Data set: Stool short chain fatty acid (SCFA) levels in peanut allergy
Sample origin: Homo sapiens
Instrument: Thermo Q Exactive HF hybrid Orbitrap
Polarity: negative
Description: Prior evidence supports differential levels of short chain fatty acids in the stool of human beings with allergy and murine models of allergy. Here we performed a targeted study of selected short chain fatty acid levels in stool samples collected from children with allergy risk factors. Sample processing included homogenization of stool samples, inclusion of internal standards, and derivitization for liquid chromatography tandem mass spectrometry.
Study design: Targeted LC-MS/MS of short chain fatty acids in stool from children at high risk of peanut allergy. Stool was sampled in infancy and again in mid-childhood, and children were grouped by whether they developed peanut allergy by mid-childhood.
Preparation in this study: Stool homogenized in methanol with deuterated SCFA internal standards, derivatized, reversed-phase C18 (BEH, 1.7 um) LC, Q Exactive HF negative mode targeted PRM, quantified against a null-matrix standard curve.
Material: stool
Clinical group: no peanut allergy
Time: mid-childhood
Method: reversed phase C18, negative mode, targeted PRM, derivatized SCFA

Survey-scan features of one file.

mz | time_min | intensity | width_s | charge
219.949 | 10.66 | 6.2e3 | 3 | -
377.158 | 10.66 | 2.7e4 | 4 | 1
325.288 | 10.66 | 1.3e4 | 5 | -
345.147 | 10.66 | 8.1e3 | 3 | -
285.207 | 10.67 | 1.0e4 | 7 | -
353.179 | 10.67 | 7.1e3 | 7 | -
159.101 | 10.67 | 6.2e3 | 5 | -
460.086 | 10.67 | 6.4e3 | 2 | -
213.149 | 10.68 | 8.2e3 | 8 | -
200.128 | 10.68 | 6.3e3 | 6 | -
297.062 | 10.68 | 1.3e4 | 9 | -
373.149 | 10.68 | 6.4e3 | 2 | -
342.872 | 10.69 | 7.9e3 | 12 | -
271.191 | 10.70 | 6.8e3 | 6 | -
279.085 | 10.70 | 6.3e3 | 4 | -
255.087 | 10.70 | 6.2e3 | 2 | -
283.085 | 10.70 | 6.1e3 | 2 | -
208.072 | 10.70 | 2.4e4 | 4 | -
357.155 | 10.70 | 1.6e4 | 4 | -
212.100 | 10.70 | 9.5e3 | 4 | -
454.148 | 10.70 | 7.4e3 | 1 | -
425.161 | 10.71 | 6.6e3 | 2 | -
394.891 | 10.71 | 6.6e3 | 10 | -
218.056 | 10.71 | 1.6e4 | 3 | -
397.090 | 10.71 | 8.1e3 | 2 | -
198.922 | 10.71 | 7.0e3 | 3 | -
384.884 | 10.71 | 6.4e3 | 3 | -
425.125 | 10.71 | 6.3e3 | 5 | -
325.081 | 10.72 | 1.9e4 | 5 | -
255.151 | 10.72 | 1.6e4 | 3 | -
174.914 | 10.72 | 1.4e4 | 9 | -
410.170 | 10.72 | 1.1e4 | 24 | -
399.137 | 10.72 | 9.0e3 | 15 | -
170.984 | 10.72 | 8.4e3 | 15 | -
239.128 | 10.72 | 7.1e3 | 6 | -
280.938 | 10.72 | 6.8e3 | 3 | -
335.147 | 10.72 | 1.3e4 | 3 | -
272.898 | 10.72 | 6.9e3 | 2 | -
199.097 | 10.72 | 6.4e3 | 10 | -
343.185 | 10.73 | 7.9e3 | 15 | -
471.136 | 10.73 | 7.8e3 | 2 | -
215.164 | 10.73 | 1.3e4 | 4 | -
162.018 | 10.73 | 7.4e3 | 4 | -
468.188 | 10.73 | 6.9e3 | 1 | -
185.117 | 10.74 | 8.9e3 | 9 | -
305.917 | 10.74 | 7.5e3 | 25 | -
313.115 | 10.74 | 2.7e4 | 4 | -
297.116 | 10.74 | 7.4e3 | 6 | -
490.170 | 10.74 | 7.2e3 | 2 | -
288.093 | 10.75 | 9.9e3 | 3 | -
329.063 | 10.75 | 8.4e3 | 2 | -
385.938 | 10.75 | 7.4e3 | 5 | -
219.949 | 10.75 | 7.2e3 | 1 | -
239.934 | 10.75 | 6.9e3 | 2 | -
286.908 | 10.75 | 6.7e3 | 12 | -
159.101 | 10.75 | 6.3e3 | 4 | -
381.135 | 10.75 | 1.9e4 | 3 | -
315.181 | 10.75 | 1.1e4 | 4 | -
338.197 | 10.75 | 9.5e3 | 3 | -
377.140 | 10.75 | 6.8e3 | 10 | -
173.044 | 10.75 | 6.8e3 | 2 | -
178.814 | 10.75 | 6.7e3 | 4 | -
345.206 | 10.76 | 1.0e4 | 3 | -
400.909 | 10.76 | 7.7e3 | 7 | -
370.141 | 10.76 | 8.9e3 | 6 | -
482.106 | 10.76 | 8.9e3 | 2 | -
318.952 | 10.76 | 6.9e3 | 3 | -
159.981 | 10.77 | 6.6e3 | 4 | -
472.077 | 10.77 | 8.2e3 | 2 | -
180.899 | 10.77 | 6.9e3 | 4 | -
329.233 | 10.77 | 8.0e3 | 6 | -
458.083 | 10.77 | 7.1e3 | 2 | -
341.195 | 10.77 | 7.0e3 | 3 | -
425.161 | 10.78 | 1.2e4 | 5 | -
439.164 | 10.78 | 7.9e3 | 3 | -
263.889 | 10.78 | 7.0e3 | 11 | -
323.150 | 10.78 | 2.5e4 | 3 | -
174.996 | 10.78 | 1.5e4 | 11 | -
389.891 | 10.78 | 6.4e3 | 3 | -
325.083 | 10.79 | 1.4e4 | 1 | -
320.904 | 10.79 | 8.2e3 | 9 | -
174.915 | 10.79 | 7.5e3 | 1 | -
482.204 | 10.79 | 1.4e4 | 3 | -
273.918 | 10.79 | 7.3e3 | 13 | -
342.947 | 10.79 | 6.6e3 | 14 | -
287.186 | 10.80 | 6.9e3 | 2 | -
396.146 | 10.81 | 7.2e3 | 6 | -
425.125 | 10.81 | 6.1e3 | 4 | -
325.077 | 10.81 | 2.3e4 | 3 | -
325.111 | 10.81 | 9.4e3 | 8 | -
461.122 | 10.81 | 7.5e3 | 8 | -
224.882 | 10.81 | 6.6e3 | 5 | -
309.856 | 10.81 | 6.4e3 | 4 | -
356.115 | 10.81 | 6.4e3 | 3 | -
219.949 | 10.81 | 6.2e3 | 3 | -
213.014 | 10.82 | 1.3e4 | 23 | -
341.195 | 10.82 | 9.2e3 | 9 | -
216.853 | 10.82 | 8.1e3 | 10 | -
219.845 | 10.82 | 6.4e3 | 3 | -
259.191 | 10.83 | 8.7e3 | 3 | -
223.901 | 10.83 | 7.6e3 | 9 | -
174.001 | 10.83 | 6.5e3 | 10 | -
343.079 | 10.83 | 1.3e4 | 3 | -
323.993 | 10.83 | 1.3e4 | 3 | -
182.988 | 10.83 | 6.8e3 | 3 | -
172.829 | 10.83 | 6.6e3 | 4 | -
299.063 | 10.84 | 2.2e4 | 3 | -
329.160 | 10.84 | 1.7e4 | 5 | -
266.947 | 10.84 | 1.1e4 | 4 | -
255.121 | 10.84 | 9.4e3 | 3 | -
347.099 | 10.84 | 8.2e3 | 3 | -
360.857 | 10.84 | 8.1e3 | 12 | -
272.055 | 10.84 | 7.3e3 | 2 | -
312.935 | 10.84 | 6.4e3 | 7 | -
252.883 | 10.84 | 6.2e3 | 3 | -
272.044 | 10.84 | 2.5e4 | 2 | -
168.835 | 10.84 | 8.4e3 | 5 | -
194.905 | 10.84 | 8.3e3 | 10 | -
309.856 | 10.84 | 8.0e3 | 6 | -
280.938 | 10.84 | 7.4e3 | 9 | -
274.041 | 10.85 | 7.7e3 | 1 | -
351.123 | 10.85 | 1.0e4 | 2 | -
449.150 | 10.85 | 8.0e3 | 2 | -
342.145 | 10.85 | 7.1e3 | 5 | -
430.860 | 10.85 | 6.3e3 | 3 | -
356.229 | 10.86 | 2.1e4 | 3 | -
305.118 | 10.86 | 1.2e4 | 2 | -
475.138 | 10.86 | 9.5e3 | 6 | -
464.276 | 10.86 | 9.2e3 | 3 | -
356.923 | 10.86 | 7.4e3 | 9 | -
229.180 | 10.86 | 7.3e3 | 2 | -
248.909 | 10.86 | 6.9e3 | 7 | -
271.191 | 10.87 | 2.0e4 | 4 | -
196.946 | 10.87 | 1.3e4 | 5 | -
218.934 | 10.87 | 7.1e3 | 9 | -
316.896 | 10.87 | 7.0e3 | 3 | -
259.816 | 10.87 | 6.6e3 | 14 | -
452.133 | 10.87 | 8.0e3 | 3 | -
269.139 | 10.87 | 6.4e3 | 4 | -
175.886 | 10.87 | 6.3e3 | 2 | -
223.901 | 10.88 | 7.3e3 | 4 | -
201.076 | 10.88 | 7.2e3 | 2 | -
380.845 | 10.88 | 6.9e3 | 3 | -
257.175 | 10.88 | 9.2e3 | 6 | -
241.882 | 10.88 | 8.2e3 | 9 | -
215.092 | 10.88 | 7.1e3 | 11 | -
286.908 | 10.89 | 6.5e3 | 9 | -
263.889 | 10.89 | 6.1e3 | 4 | -
174.997 | 10.89 | 1.2e4 | 3 | -
394.891 | 10.89 | 7.5e3 | 3 | -
475.128 | 10.89 | 7.8e3 | 2 | -
439.164 | 10.89 | 7.4e3 | 6 | -
481.042 | 10.89 | 6.8e3 | 2 | -
343.139 | 10.90 | 1.1e4 | 4 | -
360.857 | 10.90 | 6.8e3 | 3 | -
193.931 | 10.90 | 6.6e3 | 4 | -
481.145 | 10.91 | 2.0e4 | 2 | -
333.129 | 10.91 | 1.4e4 | 3 | -
174.914 | 10.91 | 1.3e4 | 7 | -
403.129 | 10.91 | 7.7e3 | 2 | -
245.102 | 10.91 | 6.1e3 | 4 | -
272.898 | 10.91 | 8.1e3 | 10 | -
386.172 | 10.91 | 7.0e3 | 2 | -
297.061 | 10.92 | 2.1e4 | 5 | -
178.814 | 10.92 | 6.1e3 | 3 | -
203.055 | 10.92 | 9.0e3 | 11 | -
294.073 | 10.92 | 8.2e3 | 2 | -
341.169 | 10.92 | 7.5e3 | 1 | -
243.956 | 10.92 | 7.0e3 | 20 | -
159.101 | 10.92 | 6.5e3 | 1 | -
219.845 | 10.93 | 6.1e3 | 6 | -
255.160 | 10.93 | 1.5e4 | 3 | -
320.871 | 10.94 | 7.5e3 | 11 | -
288.953 | 10.94 | 7.2e3 | 7 | -
252.883 | 10.94 | 7.0e3 | 3 | -
357.379 | 10.94 | 6.9e3 | 7 | -
369.905 | 10.94 | 6.8e3 | 3 | -
180.899 | 10.94 | 6.8e3 | 5 | -
215.067 | 10.94 | 6.5e3 | 3 | -
361.063 | 10.94 | 9.5e3 | 2 | -
274.885 | 10.94 | 7.5e3 | 7 | -
336.856 | 10.94 | 7.0e3 | 3 | -
355.139 | 10.94 | 6.1e3 | 3 | -
213.149 | 10.95 | 6.9e3 | 3 | -
360.174 | 10.95 | 6.8e3 | 4 | -
162.018 | 10.95 | 8.8e3 | 4 | -
269.154 | 10.95 | 8.2e3 | 4 | -
408.154 | 10.95 | 7.7e3 | 7 | -
297.047 | 10.95 | 7.3e3 | 2 | -
242.033 | 10.96 | 2.3e4 | 3 | -
342.872 | 10.96 | 8.9e3 | 2 | -
263.889 | 10.96 | 7.8e3 | 3 | -
359.244 | 10.97 | 1.3e4 | 2 | -
330.179 | 10.98 | 1.9e4 | 3 | -
